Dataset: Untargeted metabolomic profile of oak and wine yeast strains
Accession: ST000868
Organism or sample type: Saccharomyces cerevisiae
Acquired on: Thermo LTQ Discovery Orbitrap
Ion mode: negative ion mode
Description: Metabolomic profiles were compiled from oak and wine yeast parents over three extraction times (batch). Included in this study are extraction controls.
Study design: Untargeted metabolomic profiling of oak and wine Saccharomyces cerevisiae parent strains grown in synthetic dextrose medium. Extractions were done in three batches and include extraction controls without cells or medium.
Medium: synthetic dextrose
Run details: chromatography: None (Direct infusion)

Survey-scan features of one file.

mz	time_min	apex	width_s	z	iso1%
325.184	0.12	1.8e5	8	1	21
253.217	0.12	1.6e5	8	-	-
196.923	0.12	1.6e5	7	-	-
199.170	0.12	1.3e5	9	-	-
271.228	0.12	1.2e5	9	-	-
314.864	0.12	9.6e4	4	-	-
102.056	0.12	9.4e4	12	-	-
297.153	0.12	9.1e4	9	-	-
72.756	0.12	8.7e4	5	-	-
421.226	0.12	7.3e4	11	-	-
163.850	0.12	6.2e4	2	-	-
326.553	0.12	4.8e4	4	-	-
96.960	0.13	1.0e7	3	-	-
194.928	0.13	2.1e6	6	-	-
227.202	0.13	1.3e6	7	1	14
79.958	0.13	1.1e6	7	-	-
98.956	0.13	5.0e5	9	-	-
330.851	0.13	2.9e5	5	-	-
171.139	0.13	2.4e5	8	-	-
311.168	0.13	2.1e5	9	1	24
91.040	0.13	1.9e5	9	-	-
281.248	0.13	1.8e5	8	1	25
59.014	0.13	1.4e5	11	-	-
196.932	0.13	4.1e4	5	-	-
292.895	0.13	3.6e4	3	-	-
89.025	0.14	4.0e5	14	-	-
655.291	0.14	3.5e5	4	-	-
655.568	0.14	2.3e5	2	-	-
326.583	0.14	2.0e5	6	-	-
146.046	0.14	2.0e5	6	-	-
655.626	0.14	1.5e5	3	-	-
352.833	0.14	1.3e5	6	-	-
655.796	0.14	1.0e5	5	-	-
163.835	0.14	9.1e4	3	-	-
72.818	0.14	9.0e4	3	-	-
370.803	0.14	8.5e4	7	-	-
339.200	0.14	7.2e4	9	-	-
428.818	0.14	5.8e4	3	-	-
72.812	0.14	4.8e4	7	-	-
332.847	0.14	4.5e4	4	-	-
88.041	0.14	2.6e4	6	-	-
655.200	0.14	2.7e5	5	-	-
234.878	0.14	1.2e5	9	-	-
195.927	0.14	3.7e4	5	-	-
468.770	0.14	2.9e4	3	-	-
655.121	0.15	3.2e5	3	3	97
466.773	0.15	1.0e5	5	-	-
163.795	0.15	8.6e4	3	-	-
72.789	0.15	7.9e4	20	-	-
72.805	0.15	5.4e4	5	-	-
81.953	0.15	4.5e4	7	-	-
218.905	0.15	4.0e4	2	-	-
450.798	0.15	3.9e4	2	-	-
172.143	0.15	2.9e4	7	-	-
654.994	0.16	3.4e5	5	-	-
504.729	0.16	1.0e5	7	-	-
163.759	0.16	1.0e5	2	-	-
163.789	0.16	8.2e4	5	-	-
97.960	0.16	7.3e4	6	-	-
131.035	0.16	5.3e4	17	-	-
232.883	0.17	2.2e6	8	-	-
368.807	0.17	4.2e5	7	-	-
654.795	0.17	4.2e5	5	-	-
163.708	0.17	9.4e4	5	-	-
98.965	0.17	8.5e4	7	-	-
299.259	0.17	5.9e4	8	-	-
488.754	0.17	4.1e4	7	-	-
654.918	0.18	3.8e5	6	-	-
163.733	0.18	8.5e4	3	-	-
163.675	0.18	8.5e4	11	-	-
163.722	0.18	8.3e4	4	-	-
234.883	0.18	7.7e4	9	-	-
163.669	0.18	7.5e4	7	-	-
72.743	0.18	6.3e4	3	-	-
406.763	0.18	4.3e4	8	-	-
81.650	0.18	2.6e4	3	-	-
654.818	0.18	3.4e5	4	-	-
326.605	0.18	1.9e5	3	-	-
78.959	0.18	1.2e5	13	-	-
785.644	0.18	5.5e4	5	-	-
72.759	0.18	5.4e4	11	-	-
233.883	0.18	4.5e4	5	-	-
163.813	0.18	4.4e4	10	-	-
654.557	0.19	3.1e5	4	-	-
163.656	0.19	7.8e4	11	-	-
254.958	0.19	7.4e4	8	-	-
72.741	0.19	5.7e4	7	-	-
72.715	0.19	5.4e4	6	-	-
163.612	0.19	5.0e4	5	-	-
116.072	0.19	4.8e4	9	-	-
163.663	0.19	4.2e4	5	-	-
506.726	0.19	3.4e4	3	-	-
72.705	0.19	2.4e4	3	-	-
96.960	0.20	9.0e6	5	-	-
654.402	0.20	3.2e5	3	-	-
654.587	0.20	3.1e5	3	-	-
654.309	0.20	2.4e5	4	3	107
654.345	0.20	2.2e5	5	-	-
71.014	0.20	2.1e5	15	-	-
654.094	0.20	1.9e5	2	-	-
495.042	0.20	1.5e5	11	-	-
163.619	0.20	9.2e4	4	-	-
87.009	0.20	7.2e4	15	-	-
72.737	0.20	5.2e4	2	-	-
72.723	0.20	4.8e4	4	-	-
72.711	0.20	4.4e4	6	-	-
72.709	0.20	4.0e4	4	-	-
326.597	0.21	1.9e5	5	-	-
224.948	0.21	1.1e5	7	-	-
163.685	0.21	9.6e4	8	-	-
194.937	0.22	5.1e5	6	-	-
232.893	0.22	2.8e5	8	-	-
314.979	0.22	1.9e5	12	-	-
119.035	0.22	1.3e5	15	-	-
270.839	0.22	1.3e5	8	-	-
163.628	0.22	7.2e4	3	-	-
72.717	0.22	5.7e4	6	-	-
163.665	0.22	5.6e4	2	-	-
259.022	0.22	4.8e4	8	-	-
130.088	0.22	4.2e4	11	-	-
277.023	0.22	6.4e5	5	1	6
277.033	0.22	4.2e5	7	-	-
654.855	0.22	4.1e5	5	-	-
134.916	0.22	1.9e5	12	-	-
655.184	0.22	1.8e5	3	-	-
450.902	0.22	1.7e5	9	-	-
206.937	0.22	1.1e5	12	-	-
163.740	0.22	8.6e4	10	-	-
132.031	0.22	7.8e4	6	-	-
306.076	0.22	7.3e4	12	-	-
72.792	0.22	6.4e4	8	-	-
308.795	0.22	6.3e4	7	-	-
72.771	0.22	6.1e4	10	-	-
195.638	0.22	5.7e4	5	-	-
163.746	0.22	5.6e4	4	-	-
232.902	0.22	5.5e4	8	-	-
272.056	0.22	4.8e4	7	-	-
532.996	0.22	4.1e4	5	-	-
72.739	0.22	3.7e4	6	-	-
215.033	0.22	3.5e4	9	-	-
654.717	0.23	3.5e5	5	-	-
145.062	0.23	2.5e5	14	-	-
654.506	0.23	1.8e5	6	-	-
163.714	0.23	8.4e4	10	-	-
163.622	0.23	5.7e4	4	-	-
72.725	0.23	4.6e4	9	-	-
319.925	0.23	3.1e4	3	-	-
654.740	0.24	4.4e5	4	-	-
146.046	0.24	3.1e5	7	-	-
655.254	0.24	2.0e5	6	-	-
163.696	0.24	8.5e4	15	-	-
163.699	0.24	8.0e4	6	-	-
163.744	0.24	7.5e4	15	-	-
163.681	0.24	7.0e4	5	-	-
163.677	0.24	6.9e4	4	-	-
163.711	0.24	6.6e4	14	-	-
397.075	0.24	6.5e4	5	-	-
216.919	0.24	5.4e4	9	-	-
163.649	0.24	4.6e4	7	-	-
72.749	0.24	4.4e4	7	-	-
419.467	0.24	4.1e4	7	-	-
254.866	0.24	3.4e4	5	-	-
73.030	0.24	3.3e4	14	-	-
87.294	0.25	3.1e4	12	-	-
326.577	0.26	2.0e5	8	-	-
655.353	0.26	1.9e5	4	-	-
156.991	0.26	1.1e5	8	-	-
325.125	0.26	9.1e4	5	-	-
163.755	0.26	8.1e4	12	-	-
174.089	0.26	6.5e4	10	-	-
72.786	0.26	6.2e4	3	-	-
655.615	0.26	4.5e4	2	-	-
293.179	0.26	4.2e4	2	-	-
83.014	0.26	3.9e4	16	-	-
179.056	0.26	5.4e5	14	-	-
113.025	0.26	4.0e5	19	-	-
143.035	0.26	1.2e5	14	-	-
655.465	0.26	1.1e5	3	-	-
163.787	0.26	8.7e4	8	-	-
168.991	0.26	8.5e4	7	-	-
184.002	0.26	6.0e4	9	-	-
163.801	0.26	5.9e4	3	-	-
72.794	0.26	5.9e4	21	-	-
244.893	0.26	5.0e4	6	-	-
368.818	0.26	4.5e4	2	-	-
395.247	0.26	3.5e4	4	-	-
72.806	0.26	3.2e4	2	-	-
126.981	0.26	2.7e4	4	-	-
72.822	0.26	2.6e4	3	-	-
163.725	0.27	9.6e4	3	-	-
158.970	0.27	8.5e4	12	-	-
352.936	0.27	7.4e4	7	-	-
99.009	0.27	5.8e4	7	-	-
314.988	0.27	5.4e4	9	-	-
334.925	0.27	2.5e4	4	-	-
654.895	0.28	4.3e5	7	-	-
654.827	0.28	2.8e5	3	-	-
359.119	0.28	2.7e5	7	1	16
655.312	0.28	1.3e5	5	-	-
163.735	0.28	8.8e4	9	-	-
217.012	0.28	8.4e4	8	-	-
194.947	0.28	7.9e4	9	-	-
72.771	0.28	6.5e4	10	-	-
366.109	0.28	5.7e4	8	-	-
270.849	0.28	4.2e4	7	-	-
356.991	0.28	3.2e4	2	-	-
654.940	0.29	3.4e5	2	-	-
367.105	0.29	2.3e5	9	1	19
163.730	0.29	9.7e4	7	-	-
326.558	0.29	8.2e4	3	-	-
131.083	0.29	6.6e4	22	-	-
72.782	0.29	5.2e4	5	-	-
157.124	0.29	3.9e4	3	-	-
654.455	0.30	1.2e5	4	-	-
163.703	0.30	7.6e4	3	-	-
72.751	0.30	6.8e4	8	-	-
785.634	0.30	4.9e4	6	-	-
326.551	0.30	4.3e4	4	-	-
337.206	0.30	2.6e4	5	-	-
115.077	0.30	2.4e4	3	-	-
655.091	0.30	4.1e5	3	-	-
163.749	0.30	1.1e5	4	-	-
163.758	0.30	8.0e4	6	-	-
72.753	0.30	7.1e4	8	-	-
170.970	0.30	3.3e4	3	-	-
655.005	0.31	4.3e5	4	-	-
272.838	0.31	7.0e4	7	-	-
679.498	0.31	5.8e4	4	-	-
163.853	0.31	5.8e4	5	-	-
190.883	0.31	4.5e4	13	-	-
655.160	0.32	4.5e5	4	-	-
654.959	0.32	3.0e5	10	-	-
163.791	0.32	8.4e4	2	-	-
163.802	0.32	7.8e4	4	-	-
72.779	0.32	6.3e4	6	-	-
232.929	0.32	4.4e4	9	-	-
72.792	0.33	6.8e4	18	-	-
163.796	0.33	6.8e4	6	-	-
72.808	0.33	6.0e4	12	-	-
195.636	0.33	6.0e4	11	-	-
655.605	0.34	1.1e5	3	-	-
72.807	0.34	8.3e4	7	-	-
163.806	0.34	7.6e4	8	-	-
326.613	0.34	7.3e4	3	-	-
163.731	0.34	6.7e4	4	-	-
163.725	0.34	6.3e4	3	-	-
72.805	0.34	5.6e4	5	-	-
72.823	0.34	5.2e4	6	-	-
163.860	0.34	3.9e4	3	-	-
163.881	0.34	3.7e4	5	-	-
655.370	0.34	4.7e5	3	-	-
163.820	0.34	8.8e4	15	-	-
485.911	0.34	4.5e4	3	-	-
699.714	0.34	4.3e4	5	-	-
654.750	0.35	1.7e5	5	-	-
163.782	0.35	8.6e4	10	-	-
72.763	0.35	7.5e4	5	-	-
154.916	0.35	5.8e4	12	-	-
654.401	0.35	4.4e4	3	-	-
419.488	0.35	3.3e4	5	-	-
654.907	0.36	2.3e5	5	1	35
72.819	0.36	4.8e4	6	-	-
143.108	0.36	3.8e4	6	-	-
655.710	0.37	2.6e5	3	-	-
163.894	0.37	8.6e4	6	-	-
196.963	0.37	7.5e4	5	-	-
163.927	0.37	7.0e4	4	-	-
72.848	0.37	6.8e4	6	-	-
125.025	0.37	6.3e4	8	-	-
272.828	0.37	6.0e4	12	-	-
72.842	0.37	5.4e4	4	-	-
159.030	0.37	4.5e4	18	-	-
655.660	0.38	3.9e5	3	-	-
655.481	0.38	3.2e5	5	-	-
655.418	0.38	3.2e5	4	-	-
326.579	0.38	2.1e5	2	-	-
157.064	0.38	1.9e5	13	-	-
159.007	0.38	1.9e5	11	-	-
198.905	0.38	1.5e5	11	-	-
220.887	0.38	1.5e5	10	-	-
115.017	0.38	1.4e5	13	-	-
116.960	0.38	9.2e4	5	-	-
238.859	0.38	8.5e4	10	-	-
336.817	0.38	8.3e4	5	-	-
163.868	0.38	8.2e4	5	-	-
163.845	0.38	7.8e4	2	-	-
163.911	0.38	7.0e4	3	-	-
163.856	0.38	7.0e4	7	-	-
72.838	0.38	6.6e4	5	-	-
72.836	0.38	6.5e4	6	-	-
72.846	0.38	4.4e4	6	-	-
72.861	0.38	3.8e4	5	-	-
104.044	0.38	3.5e4	2	-	-
256.854	0.38	2.8e4	3	-	-
236.861	0.39	3.2e5	10	-	-
59.050	0.39	2.1e5	10	-	-
160.950	0.39	9.6e4	5	-	-
163.852	0.39	8.4e4	4	-	-
163.788	0.39	6.4e4	4	-	-
320.843	0.39	4.9e4	8	-	-
173.105	0.39	4.0e4	6	-	-
190.892	0.39	3.6e4	5	-	-
163.862	0.39	8.4e4	5	-	-
163.871	0.39	7.8e4	3	-	-
163.915	0.39	6.9e4	5	-	-
72.835	0.39	4.8e4	9	-	-
655.996	0.39	4.3e4	6	-	-
234.872	0.40	2.9e4	3	-	-
163.905	0.41	8.1e4	4	-	-
72.814	0.41	6.3e4	20	-	-
276.854	0.41	3.6e4	6	-	-
655.020	0.42	4.2e5	2	3	80
655.204	0.42	3.5e5	4	-	-
655.256	0.42	3.2e5	5	-	-
654.715	0.42	1.5e5	2	-	-
163.807	0.42	8.1e4	15	-	-
163.831	0.42	7.4e4	13	-	-
163.843	0.42	7.2e4	4	-	-
679.512	0.42	5.5e4	7	-	-
326.593	0.43	2.0e5	4	-	-
163.835	0.43	1.3e5	3	-	-
163.864	0.43	7.6e4	3	-	-
72.815	0.43	7.5e4	11	-	-
72.823	0.43	6.3e4	5	-	-
72.808	0.43	6.2e4	10	-	-
292.828	0.43	4.5e4	9	-	-
81.649	0.43	2.2e4	5	-	-
655.333	0.43	4.7e5	4	-	-
236.056	0.43	2.7e4	5	-	-
655.108	0.44	5.0e5	3	-	-
654.924	0.44	4.3e5	5	-	-
163.777	0.44	8.2e4	4	-	-
785.640	0.44	5.4e4	15	-	-
293.180	0.44	4.7e4	11	-	-
180.989	0.44	4.5e4	7	-	-
72.755	0.44	4.2e4	5	-	-
163.710	0.44	4.1e4	2	-	-
94.981	0.44	4.0e4	6	-	-
141.090	0.44	4.0e4	14	-	-
195.627	0.44	2.4e4	3	-	-
654.894	0.45	1.6e5	4	-	-
654.946	0.45	1.2e5	4	-	-
163.793	0.45	1.1e5	3	-	-
163.800	0.45	9.2e4	4	-	-
163.753	0.45	7.5e4	4	-	-
72.783	0.45	6.9e4	3	-	-
654.987	0.46	4.5e5	2	-	-
655.084	0.46	3.2e5	3	-	-
654.868	0.46	2.7e5	2	1	11
163.739	0.46	1.1e5	7	-	-
163.763	0.46	9.0e4	11	-	-
182.932	0.46	5.8e4	8	-	-
654.324	0.46	5.8e4	6	3	117
163.748	0.46	4.6e4	4	-	-
72.758	0.46	4.2e4	4	-	-
272.837	0.46	4.0e4	3	-	-
204.913	0.46	3.0e4	3	-	-
655.238	0.47	4.8e5	2	-	-
326.587	0.47	2.0e5	17	-	-
195.634	0.47	7.6e4	8	-	-
72.801	0.47	7.6e4	8	-	-
163.823	0.47	1.1e5	13	-	-
163.787	0.47	8.2e4	4	-	-
655.542	0.48	3.8e5	3	-	-
655.694	0.48	1.5e5	2	-	-
72.811	0.48	6.8e4	2	-	-
196.411	0.48	4.5e4	20	-	-
72.851	0.48	3.2e4	3	-	-
655.574	0.49	4.2e5	3	-	-
655.489	0.49	3.0e5	4	-	-
163.876	0.49	9.4e4	5	-	-
163.859	0.49	8.9e4	3	-	-
163.920	0.49	5.8e4	4	-	-
655.619	0.50	1.2e5	5	-	-
654.882	0.50	1.1e5	2	-	-
196.364	0.50	2.6e4	4	-	-
163.849	0.51	8.4e4	12	-	-
163.783	0.51	7.3e4	4	-	-
655.914	0.51	7.2e4	5	-	-
163.775	0.51	6.5e4	3	-	-
163.756	0.51	5.4e4	6	-	-
72.826	0.51	7.4e4	14	-	-
72.818	0.51	7.0e4	6	-	-
655.456	0.52	3.8e5	10	-	-
654.827	0.52	1.1e5	3	-	-
655.164	0.53	4.4e5	5	-	-
655.135	0.53	2.4e5	4	-	-
326.557	0.53	9.6e4	3	-	-
72.795	0.53	5.9e4	11	-	-
201.135	0.53	4.3e4	8	-	-
73.030	0.53	3.0e4	7	-	-
655.284	0.54	2.5e5	5	-	-
654.862	0.54	2.1e5	1	-	-
655.671	0.54	1.6e5	5	-	-
163.770	0.54	9.0e4	7	-	-
655.704	0.55	2.0e5	4	-	-
72.828	0.55	7.7e4	6	-	-
655.359	0.55	4.7e5	4	-	-
163.844	0.55	1.4e5	13	-	-
655.801	0.56	3.7e5	5	-	-
